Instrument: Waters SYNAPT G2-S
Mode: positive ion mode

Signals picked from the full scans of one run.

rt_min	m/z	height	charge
0.41	454.289	1.0e4	-
0.41	516.328	9.7e3	1
0.41	451.241	9.1e3	-
0.41	613.420	9.1e3	1
0.41	484.341	9.1e3	-
0.41	556.361	8.8e3	1
0.41	495.357	8.6e3	1
0.41	528.415	8.5e3	1
0.41	500.297	8.1e3	1
0.41	317.104	7.5e3	-
0.41	526.388	7.0e3	-
0.41	532.277	6.7e3	-
0.41	449.226	6.1e3	-
0.41	233.047	6.1e3	-
0.41	206.894	5.9e3	-
0.41	469.341	5.9e3	-
0.41	534.294	5.7e3	-
0.41	586.416	5.6e3	-
0.41	295.122	5.6e3	-
0.41	366.242	5.3e3	-
0.41	184.094	5.3e3	-
0.41	468.236	5.0e3	-
0.41	213.084	5.0e3	-
0.41	511.352	4.9e3	-
0.41	84.044	4.9e3	-
0.41	463.302	4.8e3	-
0.41	611.121	4.8e3	-
0.41	551.354	4.7e3	-
0.41	507.328	4.7e3	-
0.41	244.263	4.6e3	-
0.41	428.279	4.5e3	-
0.41	399.210	4.5e3	-
0.41	166.122	4.4e3	-
0.41	486.281	4.3e3	-
0.41	331.119	4.3e3	-
0.41	489.176	4.2e3	-
0.41	266.111	4.1e3	-
0.41	514.314	4.1e3	-
0.41	305.157	4.1e3	-
0.41	488.297	4.1e3	-
0.41	128.032	4.0e3	-
0.41	592.337	4.0e3	-
0.41	301.212	4.0e3	-
0.41	587.140	4.0e3	-
0.41	192.024	3.9e3	-
0.41	180.138	3.8e3	-
0.41	567.158	3.6e3	-
0.41	530.262	3.6e3	-
0.41	497.219	3.5e3	-
0.41	441.224	3.5e3	-
0.41	481.257	3.5e3	-
0.41	393.208	3.5e3	-
0.41	809.442	3.3e3	-
0.41	185.130	3.3e3	-
0.41	525.143	2.9e3	-
0.41	419.273	2.9e3	-
0.41	301.074	2.8e3	-
0.41	580.386	2.8e3	-
0.41	349.183	2.7e3	-
0.41	512.297	2.6e3	-
0.41	446.290	2.5e3	-
0.43	413.265	1.7e5	1
0.43	431.276	7.2e4	1
0.43	471.223	3.9e4	1
0.43	430.294	3.2e4	1
0.43	553.388	3.0e4	1
0.43	429.260	2.9e4	1
0.43	409.234	2.5e4	1
0.43	427.244	2.5e4	1
0.43	489.234	1.7e4	1
0.43	806.505	1.5e4	1
0.43	511.215	1.5e4	1
0.43	551.164	1.5e4	1
0.43	211.065	1.3e4	-
0.43	514.266	1.3e4	1
0.43	256.820	9.8e3	-
0.43	360.323	9.2e3	-
0.43	487.220	9.2e3	1
0.43	574.369	9.2e3	1
0.43	411.248	9.1e3	1
0.43	509.199	8.4e3	-
0.43	486.230	8.1e3	-
0.43	443.239	8.1e3	1
0.43	560.404	7.9e3	1
0.43	304.284	7.2e3	-
0.43	569.173	6.8e3	-
0.43	196.865	6.7e3	-
0.43	254.823	6.7e3	-
0.43	198.862	6.2e3	-
0.43	507.189	6.1e3	-
0.43	445.254	6.0e3	-
0.43	440.315	5.8e3	-
0.43	534.250	5.8e3	-
0.43	544.407	5.7e3	-
0.43	485.204	5.6e3	-
0.43	365.105	5.6e3	-
0.43	609.123	5.4e3	-
0.43	529.182	5.3e3	-
0.43	571.172	5.3e3	-
0.43	409.182	5.2e3	-
0.43	461.250	5.0e3	-
0.43	228.134	4.8e3	-
0.43	467.193	4.4e3	-
0.43	531.177	4.1e3	-
0.43	445.202	4.1e3	-
0.43	450.320	4.1e3	-
0.43	309.138	4.0e3	-
0.43	464.302	4.0e3	-
0.43	357.146	4.0e3	-
0.43	563.118	4.0e3	-
0.43	436.280	3.6e3	-
0.43	589.137	3.4e3	-
0.43	325.223	3.3e3	-
0.43	95.060	3.2e3	-
0.43	417.237	3.2e3	-
0.43	145.100	3.0e3	-
0.43	541.133	2.9e3	-
0.43	271.175	2.9e3	-
0.43	505.299	2.9e3	-
0.43	211.146	2.7e3	-
0.45	546.425	7.9e4	1
0.45	564.436	3.8e4	1
0.45	582.402	3.6e4	1
0.45	542.394	1.8e4	1
0.45	562.420	1.4e4	1
0.45	389.265	8.4e3	-
0.45	448.304	7.9e3	-
0.45	518.278	7.9e3	-
0.45	402.263	7.3e3	-
0.45	426.299	6.5e3	1
0.45	561.119	6.1e3	-
0.45	432.309	6.1e3	-
0.45	396.289	6.0e3	1
0.45	503.160	5.9e3	-
0.45	414.299	5.7e3	-
0.45	385.236	5.5e3	-
0.45	371.162	5.5e3	-
0.45	449.241	5.3e3	-
0.45	459.270	4.6e3	-
0.45	635.471	4.5e3	-
0.45	427.192	4.5e3	-
0.45	288.289	4.3e3	-
0.45	308.761	4.1e3	-
0.45	155.082	4.0e3	-
0.45	185.960	4.0e3	-
0.45	803.541	3.7e3	-
0.45	545.149	3.7e3	-
0.45	446.256	3.6e3	-
0.45	198.124	3.6e3	-
0.45	213.164	3.3e3	-
0.45	475.388	3.2e3	-
0.45	371.218	2.9e3	-
0.45	425.198	2.8e3	-
0.45	261.185	2.6e3	-
0.45	407.233	2.6e3	-
0.47	355.263	2.9e5	1
0.47	387.252	6.6e4	1
0.47	398.304	5.6e4	1
0.47	369.242	4.4e4	1
0.47	373.273	3.6e4	1
0.47	415.211	3.2e4	1
0.47	353.247	3.2e4	1
0.47	391.239	2.7e4	1
0.47	416.315	2.2e4	1
0.47	337.252	2.1e4	1
0.47	371.257	1.6e4	1
0.47	119.086	1.3e4	-
0.47	429.231	1.1e4	1
0.47	128.002	1.1e4	-
0.47	434.325	9.4e3	1
0.47	351.231	9.2e3	1
0.47	476.264	8.8e3	-
0.47	319.242	8.4e3	1
0.47	434.281	7.1e3	-
0.47	481.179	6.5e3	1
0.47	384.252	6.0e3	-
0.47	272.160	5.9e3	-
0.47	405.261	5.1e3	-
0.47	97.991	4.7e3	-
0.47	394.273	4.6e3	-
0.47	112.037	4.5e3	-
0.47	335.236	4.5e3	-
0.47	452.338	4.3e3	-
0.47	333.221	4.2e3	-
0.47	183.076	4.2e3	-
0.47	569.383	4.1e3	-
0.47	539.137	4.0e3	-
0.47	403.246	3.8e3	-
0.47	216.134	3.8e3	-
0.47	311.200	3.8e3	-
0.47	156.066	3.7e3	-
0.47	367.227	3.6e3	-
0.47	184.061	3.4e3	-
0.47	112.024	3.2e3	-
0.47	247.169	3.2e3	-
0.47	209.132	3.1e3	-
0.47	245.153	3.1e3	-
0.47	443.210	3.0e3	-
0.47	227.142	2.9e3	-
0.47	332.316	2.8e3	-
